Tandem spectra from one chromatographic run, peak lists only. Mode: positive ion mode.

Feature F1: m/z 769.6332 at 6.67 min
<peaks>
124.9997,48
184.0729,999
185.0757,265
627.5309,51
628.5343,579
767.1318,73
</peaks>

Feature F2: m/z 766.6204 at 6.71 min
<peaks>
184.0730,254
341.3038,80
625.5156,999
</peaks>

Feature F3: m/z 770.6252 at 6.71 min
<peaks>
124.9997,30
184.0735,999
185.0765,298
186.0778,118
627.5334,41
628.5341,68
629.5394,524
768.1360,54
</peaks>

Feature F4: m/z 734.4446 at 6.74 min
<peaks>
86.0984,40
125.0005,102
184.0732,999
184.9618,54
478.3285,44
496.3388,67
732.2257,140
</peaks>

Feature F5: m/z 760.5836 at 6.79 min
<peaks>
86.0970,18
124.9989,44
166.0615,10
184.0715,304
184.8572,29
184.9635,18
185.0639,25
185.1669,22
478.3254,10
496.3368,24
504.3419,12
522.3516,10
577.5156,12
758.1571,69
760.5786,999
</peaks>

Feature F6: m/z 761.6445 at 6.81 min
<peaks>
86.0975,41
124.9998,109
184.0727,999
184.9618,47
185.0751,420
497.3426,31
759.1595,147
</peaks>

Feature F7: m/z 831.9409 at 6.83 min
<peaks>
184.0739,999
185.0748,68
367.2046,91
459.2203,39
603.5256,90
603.5601,34
649.4809,47
649.5195,113
651.6327,47
744.5865,409
772.5587,85
773.4830,51
789.4625,52
810.5604,57
810.5994,355
810.6260,170
811.6010,758
812.5994,257
812.6382,78
814.4648,39
</peaks>

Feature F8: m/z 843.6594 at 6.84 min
<peaks>
184.0724,308
658.5776,80
760.5820,888
834.5968,964
835.6014,999
836.6058,265
</peaks>

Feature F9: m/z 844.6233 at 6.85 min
<peaks>
184.0725,200
659.5951,27
703.5593,59
761.5830,68
786.5954,551
835.5938,28
836.6165,21
844.6193,999
</peaks>

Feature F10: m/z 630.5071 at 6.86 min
<peaks>
133.1031,37
171.1159,28
187.1556,28
201.1629,29
211.2047,50
215.1837,42
227.1725,65
251.1777,30
285.2441,881
293.2276,92
311.2375,97
385.2784,144
595.4683,479
613.4785,197
613.5126,54
630.5088,999
</peaks>

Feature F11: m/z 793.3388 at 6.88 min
<peaks>
184.0735,64
651.5326,340
652.5345,999
</peaks>

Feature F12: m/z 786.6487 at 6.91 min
<peaks>
86.0980,37
124.9996,103
184.0724,999
184.9608,49
524.3667,30
784.0889,162
</peaks>

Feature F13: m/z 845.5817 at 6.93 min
<peaks>
184.0723,122
704.5618,63
786.5952,88
787.6003,999
845.5706,41
</peaks>

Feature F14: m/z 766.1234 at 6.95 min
<peaks>
125.0009,51
184.0723,633
339.2884,78
341.2991,85
387.2934,65
388.2857,47
624.5215,89
625.5152,999
625.5747,36
627.5331,95
627.5530,36
651.5455,36
</peaks>

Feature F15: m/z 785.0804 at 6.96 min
<peaks>
86.0976,39
125.0111,59
184.0732,999
185.0769,104
604.5541,40
</peaks>

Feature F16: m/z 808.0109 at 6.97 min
<peaks>
124.9975,51
184.0742,999
185.0782,111
625.5156,82
749.5073,90
786.5952,109
787.5955,176
788.5936,67
</peaks>

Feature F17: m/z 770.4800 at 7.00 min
<peaks>
341.3057,76
342.3098,101
343.3124,58
627.5341,178
628.5380,306
629.5394,999
</peaks>

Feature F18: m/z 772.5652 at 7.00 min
<peaks>
184.0742,106
198.0899,80
342.3103,46
343.3120,52
344.3134,32
603.5337,296
628.5377,56
629.5414,418
630.5441,254
631.5485,999
</peaks>

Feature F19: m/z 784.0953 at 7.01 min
<peaks>
184.0736,999
185.0767,60
628.5352,99
629.5355,119
</peaks>

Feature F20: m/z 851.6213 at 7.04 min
<peaks>
184.0731,35
225.1000,56
341.3063,78
627.5335,999
750.5395,76
793.5902,127
851.6259,644
</peaks>

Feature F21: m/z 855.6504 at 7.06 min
<peaks>
184.0724,32
341.3058,60
627.5292,999
768.5520,823
797.6103,45
855.6498,768
</peaks>

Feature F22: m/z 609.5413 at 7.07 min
<peaks>
311.2568,323
312.2606,316
337.2729,258
338.2759,327
574.4882,999
592.4978,244
</peaks>

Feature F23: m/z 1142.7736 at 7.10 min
<peaks>
534.5244,220
552.5327,120
590.4886,38
591.5046,35
620.5883,35
638.6076,188
656.6146,851
818.6697,81
980.7120,113
980.7574,38
1142.7773,999
</peaks>

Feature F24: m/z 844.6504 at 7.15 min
<peaks>
184.0727,126
786.5966,999
844.6378,401
</peaks>

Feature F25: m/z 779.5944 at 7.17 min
<peaks>
184.0733,89
295.3200,43
307.2973,31
308.2997,36
309.3090,31
385.2730,378
386.2762,893
387.2798,999
388.2829,520
389.3037,165
390.3004,272
391.2764,68
392.2917,271
393.2959,504
394.2984,432
395.3010,161
509.2799,40
510.2870,74
511.2903,56
636.5431,118
637.5490,115
638.5501,964
720.5897,42
721.5892,467
761.5575,110
777.0910,44
</peaks>

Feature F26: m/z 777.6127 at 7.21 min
<peaks>
294.3159,47
295.3182,38
307.2994,47
308.3030,37
385.2738,865
386.2773,999
392.2924,588
393.2964,487
508.2804,61
509.2843,93
635.5374,39
636.5413,544
759.5477,96
775.0759,36
</peaks>

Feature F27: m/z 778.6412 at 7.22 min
<peaks>
184.0735,39
385.2734,162
386.2772,308
387.2829,282
389.3047,143
390.2759,66
392.2916,145
393.2957,153
394.2974,82
415.3204,54
637.5521,999
720.5870,166
760.5550,38
</peaks>

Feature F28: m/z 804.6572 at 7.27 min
<peaks>
184.0730,201
415.3206,35
580.5362,32
642.5991,38
663.5676,59
746.6008,999
804.6557,292
</peaks>

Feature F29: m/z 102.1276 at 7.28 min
<peaks>
58.0674,24
60.0476,401
60.0847,297
74.0994,16
102.1294,999
</peaks>

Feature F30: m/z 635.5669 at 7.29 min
<peaks>
335.2563,68
336.2619,69
337.2738,366
338.2763,456
339.2896,90
340.2946,88
600.5052,999
618.5172,734
</peaks>

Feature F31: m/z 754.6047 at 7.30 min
<peaks>
203.1790,33
204.1820,32
295.3180,38
308.3030,37
361.2726,407
362.2768,728
363.2798,479
392.2913,312
393.2943,490
394.2979,282
485.2832,53
486.2880,56
611.5369,36
612.5422,65
613.5488,999
736.5531,81
</peaks>

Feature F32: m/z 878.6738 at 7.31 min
<peaks>
184.0721,124
820.6164,999
878.6723,213
</peaks>

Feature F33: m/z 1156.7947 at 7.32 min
<peaks>
652.6212,217
670.6329,999
832.6830,83
994.7332,147
1156.7889,954
</peaks>

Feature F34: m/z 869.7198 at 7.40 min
<peaks>
184.0726,183
811.6022,111
811.6662,999
869.7172,148
</peaks>

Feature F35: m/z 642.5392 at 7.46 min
<peaks>
93.0725,36
131.0812,45
159.1143,61
161.1329,33
181.0986,43
187.1479,37
189.1296,35
197.1304,40
201.1319,38
209.1388,62
211.1465,34
213.1608,62
227.1770,47
241.1603,33
293.2251,147
311.2368,364
312.2390,37
313.2754,92
314.2772,107
329.2444,52
385.2733,363
386.2628,42
607.4727,34
607.5005,262
607.5253,112
624.4786,112
624.5105,65
625.5209,999
</peaks>

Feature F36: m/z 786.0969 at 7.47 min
<peaks>
184.0734,999
185.0759,38
</peaks>

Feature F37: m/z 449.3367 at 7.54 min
<peaks>
59.0632,627
419.8193,24
449.3346,999
</peaks>

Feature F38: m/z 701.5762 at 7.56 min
<peaks>
59.0630,240
184.0720,999
560.5334,186
560.5530,323
641.4662,42
683.5455,43
683.6418,32
699.7219,33
</peaks>

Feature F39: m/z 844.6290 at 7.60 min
<peaks>
184.0727,76
197.0798,20
659.6062,23
661.5640,18
664.6135,36
682.6367,80
785.4617,26
785.5355,101
786.5991,586
809.6060,26
844.6202,999
</peaks>

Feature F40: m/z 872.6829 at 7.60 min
<peaks>
184.0727,125
687.6302,41
814.6305,999
872.6764,365
</peaks>

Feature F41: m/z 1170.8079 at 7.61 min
<peaks>
666.6373,210
684.6472,999
846.7010,74
1008.7543,121
1170.7965,955
</peaks>

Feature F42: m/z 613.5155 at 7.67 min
<peaks>
262.2477,67
263.2542,89
264.2677,51
265.2702,81
282.2779,48
283.2764,70
301.2970,45
311.2329,296
313.2768,83
315.2704,37
340.2932,120
358.0782,39
385.2691,51
559.5638,37
576.5280,75
577.4973,38
577.5567,63
578.5204,634
578.5602,50
595.4935,51
595.5201,70
595.5485,38
595.5841,999
596.4545,38
613.5206,771
</peaks>

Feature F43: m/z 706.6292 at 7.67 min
<peaks>
88.1142,65
184.0732,238
314.2773,78
315.2743,40
394.3012,34
565.5527,999
</peaks>

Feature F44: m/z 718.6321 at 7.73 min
<peaks>
100.1123,234
184.0733,363
549.4361,13
577.5210,255
603.5336,119
630.5547,20
641.3107,20
658.4716,34
658.4842,21
700.6014,14
718.6265,999
</peaks>

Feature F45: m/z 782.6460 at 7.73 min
<peaks>
184.0728,425
390.3110,36
599.5024,34
641.5838,999
723.4891,53
</peaks>

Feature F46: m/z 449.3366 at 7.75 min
<peaks>
59.0631,554
362.3673,22
410.3052,59
410.3231,35
419.2951,53
419.3192,194
449.3352,999
</peaks>

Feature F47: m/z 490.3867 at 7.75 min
<peaks>
55.0603,20
83.0869,144
100.1128,646
149.0255,45
279.1619,46
430.3190,76
473.3431,40
490.3878,999
</peaks>

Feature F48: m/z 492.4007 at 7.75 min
<peaks>
60.0875,49
101.1183,36
102.1289,999
149.0257,100
251.0464,115
307.1131,103
363.1602,152
363.1900,86
391.2754,36
419.2308,93
419.2515,84
457.2699,58
462.2992,78
475.2866,137
492.4026,561
</peaks>

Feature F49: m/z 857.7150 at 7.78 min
<peaks>
184.0722,199
774.5489,38
799.6655,999
857.7239,116
</peaks>

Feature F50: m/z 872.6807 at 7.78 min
<peaks>
184.0728,171
813.6786,80
814.6100,65
814.6799,999
</peaks>

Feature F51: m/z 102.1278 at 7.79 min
<peaks>
58.0688,33
60.0476,437
60.0841,353
74.0982,21
102.1293,999
</peaks>

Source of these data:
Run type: pooled QC
Dataset: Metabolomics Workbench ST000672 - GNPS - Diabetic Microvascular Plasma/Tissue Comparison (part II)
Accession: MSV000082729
